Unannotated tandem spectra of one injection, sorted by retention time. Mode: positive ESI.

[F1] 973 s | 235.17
99.0211 (7), 109.0801 (6), 110.9185 (5), 121.0239 (3), 123.0453 (4), 124.9519 (11), 126.9673 (7), 133.1112 (6), 135.1165 (4), 139.1161 (5), 145.0341 (3), 147.1581 (11), 149.0467 (29), 151.0580 (4), 160.9770 (3), 163.1301 (8), 165.0465 (6), 173.1015 (7), 174.9675 (13), 177.1158 (5), 179.0452 (35), 189.0580 (22), 190.9037 (4), 193.0769 (18), 193.9567 (2), 199.1216 (9), 207.0758 (10), 217.0478 (100), 218.1432 (4)

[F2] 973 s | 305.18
175.1062 (2), 177.0179 (3), 203.1651 (2), 217.0796 (6), 227.1311 (3), 233.0745 (2), 241.0910 (3), 243.1274 (4), 245.0967 (10), 247.1544 (3), 251.0848 (4), 259.1046 (20), 261.0439 (4), 263.1652 (6), 269.1730 (18), 277.0459 (9), 287.0853 (100), 287.9855 (4)

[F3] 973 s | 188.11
59.9725 (3), 86.9978 (3), 88.8866 (51), 98.0558 (3), 101.9671 (21), 103.9884 (20), 113.9394 (52), 126.1048 (12), 128.0985 (11), 131.8918 (24), 142.0732 (2), 145.9286 (100), 152.0390 (8), 159.9673 (13), 170.0681 (42), 171.0021 (4), 173.1534 (4)

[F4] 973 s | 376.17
121.9514 (4), 294.0212 (3), 312.0987 (100), 313.1543 (3), 316.0825 (2), 322.1163 (2), 330.0402 (4), 331.0890 (9), 333.1307 (3), 339.2266 (4), 340.2526 (3), 341.1293 (3), 357.2365 (15), 358.0536 (42), 359.0247 (16), 376.1706 (3)

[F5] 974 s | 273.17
157.0827 (2), 188.9791 (4), 199.2129 (4), 203.2298 (2), 213.2154 (7), 215.1438 (3), 216.9521 (2), 227.1983 (11), 229.2496 (8), 231.0509 (6), 237.0515 (6), 245.1452 (11), 255.0574 (100), 256.0843 (4), 258.1863 (4)

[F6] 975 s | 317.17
197.1244 (3), 199.0084 (4), 201.1282 (5), 205.0657 (5), 210.9914 (2), 215.0742 (5), 217.1487 (3), 219.0564 (5), 225.1514 (3), 229.0447 (4), 233.0377 (4), 239.1555 (5), 241.2958 (2), 243.2021 (4), 253.2493 (4), 255.0338 (4), 257.0536 (8), 259.1018 (7), 263.0800 (6), 267.2025 (3), 271.1074 (23), 273.0318 (5), 275.0762 (9), 281.1094 (18), 285.1890 (5), 289.0721 (9), 299.1061 (100), 300.0943 (2)

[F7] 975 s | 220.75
108.9872 (3), 120.0222 (2), 134.9353 (5), 136.9796 (21), 143.9487 (3), 147.1417 (8), 149.0985 (7), 150.0354 (4), 150.8976 (2), 159.0767 (3), 160.0879 (4), 160.9994 (11), 162.0173 (2), 163.1344 (8), 164.0172 (5), 164.9749 (5), 172.0158 (2), 174.0894 (5), 174.9986 (19), 175.9985 (6), 176.9645 (15), 177.9430 (8), 178.9694 (15), 183.9261 (2), 184.9770 (2), 187.0430 (2), 192.0202 (7), 193.0691 (22), 202.0106 (40), 203.0825 (100), 204.0753 (12), 205.1099 (7), 206.0858 (2)

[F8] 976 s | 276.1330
121.9807 (3), 128.0353 (3), 136.0243 (5), 176.2110 (4), 190.0839 (2), 202.2184 (3), 205.0917 (7), 206.1654 (2), 215.1790 (4), 216.1823 (13), 218.2109 (3), 219.1521 (2), 220.1253 (5), 230.2163 (26), 231.0896 (5), 232.0764 (7), 232.9781 (3), 233.9124 (19), 235.2328 (2), 240.0267 (9), 241.2339 (2), 244.1012 (3), 248.1003 (12), 255.3083 (3), 257.0886 (3), 258.1219 (100), 258.9817 (10), 261.1565 (5)

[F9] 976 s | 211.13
98.8939 (14), 116.9432 (3), 128.9312 (2), 132.9940 (3), 137.0869 (3), 151.0577 (4), 164.9951 (6), 168.9928 (6), 175.0386 (33), 183.1019 (3), 193.0174 (100)

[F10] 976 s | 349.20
203.0839 (2), 221.0868 (3), 222.0781 (3), 251.0572 (4), 259.2508 (2), 262.9736 (2), 271.1054 (2), 275.1943 (3), 285.1358 (6), 287.0051 (3), 289.1461 (6), 291.1664 (3), 303.1929 (11), 304.2480 (3), 305.2469 (4), 313.0571 (13), 317.0016 (5), 321.0904 (4), 331.0504 (100), 332.0461 (8)

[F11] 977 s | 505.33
204.9902 (3), 272.9109 (3), 331.2061 (7), 377.2207 (13), 378.1729 (3), 379.1915 (2), 381.1825 (2), 385.2917 (4), 389.0282 (4), 391.2338 (5), 403.2801 (3), 405.1046 (2), 423.3344 (2), 432.1756 (3), 432.9975 (2), 441.1749 (6), 442.1382 (2), 443.3507 (3), 445.2909 (7), 447.2940 (16), 449.2133 (2), 450.9841 (6), 459.2341 (10), 461.2054 (8), 461.9922 (2), 469.1174 (19), 470.3165 (2), 473.1304 (5), 487.1146 (100), 488.1248 (6)

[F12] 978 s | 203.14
93.0147 (3), 104.9486 (8), 118.9672 (10), 133.0079 (7), 142.9714 (7), 144.9946 (35), 146.9952 (5), 157.0083 (11), 159.1230 (6), 161.0941 (6), 175.1351 (5), 185.0311 (100)

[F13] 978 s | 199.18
72.0369 (3), 73.9669 (100), 83.0660 (2), 99.9689 (37), 117.0422 (8), 149.1038 (2), 153.0771 (4), 157.0739 (3), 171.0742 (6), 181.0927 (10)

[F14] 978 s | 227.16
98.9967 (3), 109.0011 (2), 112.9596 (3), 124.9521 (2), 137.1698 (4), 143.0036 (2), 153.1932 (4), 157.0076 (4), 165.1978 (12), 167.1519 (5), 168.0190 (7), 171.1281 (4), 178.8927 (2), 181.0052 (9), 183.0821 (5), 185.1426 (8), 190.9518 (4), 199.0871 (9), 209.1227 (100), 210.1646 (5), 212.1925 (2)

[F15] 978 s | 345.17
187.0892 (3), 197.1415 (2), 217.0601 (5), 227.1366 (4), 245.1408 (3), 247.0744 (2), 249.1610 (3), 255.2721 (3), 262.8874 (4), 266.2397 (3), 271.1358 (4), 281.1545 (10), 283.1627 (4), 285.1752 (7), 291.1562 (3), 299.1437 (22), 300.2461 (3), 301.2184 (5), 303.1805 (3), 309.1921 (15), 312.9888 (2), 315.0876 (2), 317.1154 (6), 326.2823 (7), 327.0493 (100), 328.1189 (3)

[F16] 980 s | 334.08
271.0396 (1), 272.1699 (1), 287.0520 (1), 288.0657 (1), 297.1637 (1), 306.2198 (1), 315.1586 (3), 316.1681 (3), 334.0802 (100)

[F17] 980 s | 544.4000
276.9897 (7), 392.9211 (4), 400.2207 (2), 401.1428 (3), 417.2057 (11), 419.2056 (3), 456.1860 (2), 456.9940 (2), 463.7714 (4), 481.1617 (7), 482.3592 (5), 483.2195 (3), 484.0344 (2), 487.4643 (3), 490.9254 (6), 498.2065 (7), 499.1300 (7), 500.1442 (7), 501.4258 (3), 503.2440 (5), 508.1183 (17), 509.2828 (17), 512.2740 (6), 516.9617 (3), 526.1304 (54), 527.1399 (100), 535.4188 (5)

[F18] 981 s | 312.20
120.0017 (2), 139.1729 (4), 143.8981 (2), 175.2058 (3), 183.9569 (4), 192.1664 (4), 194.0390 (3), 198.1089 (4), 202.1283 (3), 214.0535 (4), 222.9284 (3), 230.8881 (3), 234.0655 (3), 236.0239 (7), 239.2239 (5), 249.1783 (7), 250.1281 (4), 252.0069 (4), 253.2642 (3), 254.1141 (4), 256.0989 (8), 260.0182 (3), 266.0811 (30), 266.9785 (100), 268.0211 (10), 269.1983 (6), 269.9204 (3), 276.0848 (22), 277.0949 (6), 280.1340 (3), 284.2858 (10), 293.6790 (5), 294.2297 (90), 295.1213 (42)

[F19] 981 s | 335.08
271.0998 (1), 272.1144 (1), 273.1222 (1), 281.1258 (1), 288.1721 (1), 289.1417 (2), 291.2550 (1), 299.1393 (2), 306.1804 (1), 307.0925 (1), 316.1779 (2), 317.1062 (10), 335.0795 (100)

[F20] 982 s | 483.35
175.0776 (7), 233.0770 (9), 249.1853 (2), 263.0648 (2), 291.0151 (9), 292.1674 (3), 303.0036 (3), 309.1696 (5), 327.0961 (2), 329.3395 (3), 351.2437 (4), 355.0938 (2), 367.2422 (4), 370.9390 (3), 373.1857 (2), 387.2721 (4), 392.8750 (4), 401.0500 (2), 403.1623 (3), 405.2445 (7), 407.2256 (3), 419.1035 (5), 421.2126 (3), 423.2787 (6), 424.1312 (4), 425.1281 (6), 429.1135 (4), 437.2105 (10), 439.3321 (5), 442.0754 (3), 443.0445 (3), 446.9903 (16), 448.1642 (7), 455.2093 (5), 465.1187 (100), 466.1138 (19)

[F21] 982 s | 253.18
108.9663 (2), 121.0281 (3), 125.0329 (3), 143.1232 (3), 147.0242 (4), 148.9576 (7), 163.0585 (7), 166.9648 (5), 175.2256 (4), 179.0930 (3), 181.0618 (3), 189.1922 (2), 193.1081 (7), 195.1825 (4), 197.0511 (5), 203.2204 (3), 207.1887 (11), 209.0937 (5), 211.0580 (3), 217.1477 (16), 225.0303 (6), 235.1464 (100)

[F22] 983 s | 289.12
144.9733 (3), 160.8391 (3), 162.1132 (2), 174.9788 (5), 182.9899 (2), 185.1697 (2), 189.1202 (3), 191.0742 (6), 199.0507 (2), 203.1656 (5), 207.1711 (3), 215.0846 (4), 216.0747 (3), 217.0481 (4), 219.1201 (5), 221.1876 (2), 227.0690 (3), 228.2108 (6), 229.0151 (9), 231.0219 (4), 232.0622 (3), 233.0854 (6), 241.1408 (5), 242.1327 (4), 243.0845 (29), 244.0272 (3), 245.2346 (8), 247.1377 (8), 253.0491 (15), 257.1365 (7), 261.1150 (26), 270.2224 (10), 271.0490 (100), 272.1754 (3), 274.1215 (4), 275.2037 (3)

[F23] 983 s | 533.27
190.9228 (3), 200.0246 (14), 231.2785 (5), 249.1411 (33), 267.0075 (57), 293.1669 (2), 329.2026 (4), 333.0396 (3), 387.1514 (4), 404.6991 (3), 405.2631 (7), 406.1803 (6), 435.3242 (3), 441.3274 (4), 451.0256 (3), 461.2953 (4), 469.1172 (9), 470.1538 (4), 471.0982 (4), 479.2752 (11), 483.3701 (2), 486.6599 (4), 487.1823 (10), 488.2279 (3), 489.1549 (4), 490.0965 (4), 495.4925 (3), 497.0794 (26), 498.0779 (3), 501.1587 (3), 501.7119 (2), 505.4105 (4), 514.2146 (6), 515.0566 (100), 516.0707 (10), 524.8385 (2)

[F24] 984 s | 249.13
177.0740 (11), 191.0570 (10), 193.0139 (85), 199.1016 (8), 200.0814 (100), 203.1402 (3), 205.0764 (25), 206.9978 (3), 216.0419 (4), 219.0872 (17), 221.0911 (5), 231.0941 (21)

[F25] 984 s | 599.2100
183.1941 (3), 199.1491 (4), 265.1676 (3), 285.1771 (3), 311.1737 (3), 333.2908 (5), 339.2686 (3), 342.9420 (3), 397.2556 (3), 400.1743 (4), 439.3143 (4), 458.4650 (4), 460.1678 (3), 462.3853 (3), 471.2028 (5), 473.1740 (3), 507.7347 (3), 511.2502 (4), 514.1871 (4), 517.0571 (4), 519.4669 (3), 535.3906 (11), 536.1636 (2), 537.0319 (11), 539.2043 (3), 545.2482 (12), 546.4626 (7), 551.1712 (3), 555.2378 (10), 556.2246 (3), 558.1934 (6), 563.1295 (21), 580.1644 (14), 581.0200 (100), 582.0503 (15), 590.2440 (3)

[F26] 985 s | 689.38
227.2514 (5), 257.8492 (4), 333.1058 (11), 378.0644 (5), 385.2031 (4), 392.9033 (7), 423.2583 (14), 433.2635 (5), 437.1514 (16), 452.3789 (5), 472.5164 (4), 503.7826 (7), 527.2545 (7), 543.1999 (4), 546.3170 (10), 553.1332 (8), 561.3037 (10), 569.2180 (8), 600.5031 (5), 607.5730 (4), 608.2843 (4), 609.3853 (13), 614.2512 (7), 625.3476 (7), 627.5018 (4), 635.1951 (14), 643.3374 (8), 645.2551 (12), 646.1567 (8), 653.1709 (73), 654.1488 (12), 658.3008 (12), 660.7789 (7), 670.8753 (74), 671.3849 (100), 672.2557 (16)

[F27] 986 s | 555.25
289.0177 (100), 292.9924 (2), 331.2614 (3), 357.2908 (2), 395.2514 (2), 406.9864 (2), 428.0613 (2), 448.2012 (4), 456.1799 (2), 459.9810 (4), 463.4055 (2), 492.0231 (3), 493.0559 (2), 494.8750 (7), 495.4077 (3), 501.0729 (5), 504.7854 (2), 509.2721 (8), 510.9694 (3), 519.0601 (11), 536.3272 (5), 537.0872 (57), 538.1014 (14), 540.0636 (3), 545.4107 (5)

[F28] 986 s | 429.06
269.2358 (2), 283.1629 (29), 301.0861 (4), 365.3604 (3), 383.1906 (5), 385.2181 (5), 393.0060 (6), 401.1299 (2), 410.1905 (17), 410.9955 (100)

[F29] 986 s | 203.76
70.9788 (3), 81.0028 (2), 104.8471 (6), 119.0607 (9), 121.0125 (3), 126.0789 (26), 126.9659 (4), 133.0273 (8), 138.0364 (8), 143.9145 (5), 145.0925 (17), 146.1636 (9), 147.0566 (24), 147.9788 (10), 150.0242 (3), 157.0672 (18), 159.2005 (19), 160.1521 (9), 160.9887 (69), 162.0854 (14), 167.9435 (22), 170.0339 (11), 171.0903 (5), 172.8296 (4), 175.1248 (61), 175.9708 (24), 185.0958 (57), 186.0131 (100), 187.1659 (5), 188.0537 (8), 189.0392 (13)

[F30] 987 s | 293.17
119.0073 (3), 127.0752 (3), 161.0223 (3), 175.1010 (2), 188.1980 (3), 191.2243 (4), 203.2397 (3), 204.8550 (6), 213.1840 (3), 215.0472 (4), 217.1283 (4), 220.1400 (7), 223.0063 (8), 229.1238 (4), 229.9042 (3), 231.0977 (7), 232.2257 (5), 233.0430 (7), 235.2829 (3), 236.9586 (8), 239.2109 (3), 242.3070 (6), 245.2189 (3), 247.1579 (19), 249.2392 (10), 251.1723 (17), 254.8171 (3), 257.0706 (16), 262.9387 (3), 265.1021 (17), 275.0486 (100), 276.0293 (7)

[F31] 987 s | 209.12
72.9825 (2), 95.1304 (3), 99.0084 (3), 109.0640 (3), 110.9959 (2), 118.9455 (4), 121.0673 (5), 122.9249 (2), 131.0064 (7), 133.0003 (2), 135.0607 (7), 136.1522 (5), 136.9669 (43), 139.0342 (6), 149.0947 (24), 151.1333 (4), 153.0645 (5), 163.1237 (20), 164.1994 (5), 165.0296 (2), 167.0061 (15), 173.0737 (9), 177.1393 (5), 179.0532 (5), 180.9874 (15), 182.0482 (4), 190.9988 (100), 191.8043 (5), 194.1340 (10)

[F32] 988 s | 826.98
287.1634 (11), 390.1568 (13), 427.3451 (11), 429.9865 (10), 574.4066 (8), 642.6992 (15), 643.9671 (12), 658.1540 (13), 679.1543 (11), 707.1433 (12), 722.0740 (8), 723.4103 (10), 747.2520 (10), 748.9212 (10), 756.1733 (8), 761.7691 (12), 763.3023 (13), 765.2228 (9), 765.7827 (7), 772.7368 (16), 773.3363 (16), 776.7335 (10), 777.9428 (19), 781.0312 (7), 782.2542 (32), 783.0723 (36), 789.9403 (35), 790.5596 (19), 791.1701 (10), 794.3639 (13), 795.1646 (14), 797.2830 (8), 807.9495 (86), 808.4984 (16), 809.2275 (100), 810.2018 (8)

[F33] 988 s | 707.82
295.1844 (3), 309.1868 (3), 311.0468 (4), 377.4176 (3), 401.8298 (3), 403.3468 (3), 409.3481 (2), 440.4814 (3), 519.3079 (3), 521.5567 (5), 536.4223 (2), 579.1218 (5), 580.1982 (8), 589.2319 (3), 590.4518 (2), 616.4075 (5), 633.5541 (3), 646.2198 (3), 651.2427 (3), 653.2251 (3), 653.9772 (4), 659.2599 (3), 660.6988 (4), 662.9387 (15), 664.4670 (10), 669.1681 (6), 671.0515 (33), 672.1469 (17), 672.9105 (3), 675.9056 (8), 678.0144 (5), 689.0730 (100), 689.8320 (10), 690.3433 (23), 693.7906 (6), 699.4177 (5)

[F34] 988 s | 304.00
150.9782 (21), 153.0403 (3), 158.1754 (3), 159.1137 (5), 186.8461 (4), 199.0055 (4), 200.9698 (4), 202.9989 (5), 205.1454 (4), 213.2076 (9), 219.1925 (4), 221.0721 (5), 225.1644 (4), 227.1737 (4), 229.0932 (10), 233.0671 (5), 241.2538 (10), 243.1136 (10), 244.0997 (3), 245.2220 (12), 246.9042 (5), 248.0343 (4), 249.1566 (3), 257.0457 (26), 258.0129 (9), 259.1273 (10), 260.2098 (5), 261.0798 (13), 267.0814 (13), 268.0132 (13), 271.0226 (9), 274.1134 (4), 275.1508 (8), 285.1103 (100), 286.0494 (26), 287.0570 (3)

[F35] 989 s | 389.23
153.1735 (3), 163.1223 (2), 165.0151 (3), 165.9792 (5), 179.1160 (4), 180.0747 (10), 181.1208 (100), 193.1215 (12), 203.0264 (3), 209.0597 (82), 259.1531 (6), 297.2338 (3), 303.2440 (2), 311.2532 (4), 325.1114 (3), 329.1266 (2), 331.1390 (2), 343.0331 (6), 345.1999 (4), 353.1747 (9), 371.1389 (50)

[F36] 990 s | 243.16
165.1158 (3), 169.0538 (3), 173.1131 (6), 181.0271 (2), 182.9538 (9), 183.9192 (3), 187.1272 (2), 197.0888 (8), 198.0919 (3), 199.1643 (4), 201.0674 (10), 207.1349 (7), 210.9563 (3), 215.1669 (23), 225.0156 (100), 225.9748 (7), 228.1747 (3)

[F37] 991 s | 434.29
307.0501 (43), 371.2768 (2), 388.1744 (3), 389.2086 (100), 390.2398 (2), 391.2331 (2), 398.1986 (3), 398.9769 (3), 416.1066 (29), 416.9632 (16)

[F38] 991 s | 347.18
163.0148 (2), 219.1664 (2), 242.9286 (2), 258.9487 (3), 265.3242 (3), 271.1369 (4), 283.1906 (7), 285.1039 (6), 287.0274 (5), 289.2240 (2), 301.0633 (13), 303.0648 (4), 304.9822 (4), 311.1001 (15), 319.2076 (6), 328.2338 (4), 329.1109 (100), 329.9269 (5)

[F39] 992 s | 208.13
94.0267 (2), 94.9898 (2), 96.0333 (23), 97.9901 (10), 107.9403 (16), 112.0510 (2), 113.9835 (12), 123.9660 (12), 125.9831 (100), 150.0154 (3), 162.1057 (4), 166.0635 (7), 178.0479 (4), 180.0459 (12), 190.0973 (50), 191.0416 (2)

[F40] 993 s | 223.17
108.9857 (2), 122.9810 (3), 139.0839 (3), 145.0747 (4), 147.0357 (3), 148.9332 (6), 150.9629 (6), 161.0076 (2), 163.0156 (100), 164.9827 (7), 172.0409 (5), 173.1190 (38), 177.0199 (51), 179.0390 (3), 181.0725 (3), 187.1076 (12), 191.0651 (5), 195.0380 (4), 205.0839 (95)

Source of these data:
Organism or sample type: Ircinia campana
Instrument: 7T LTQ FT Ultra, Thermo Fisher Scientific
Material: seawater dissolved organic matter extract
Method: reverse phase LC, positive ESI, FT-ICR
Setting: near-shore hard bottom reef
Treatment: exhalent seawater
Title: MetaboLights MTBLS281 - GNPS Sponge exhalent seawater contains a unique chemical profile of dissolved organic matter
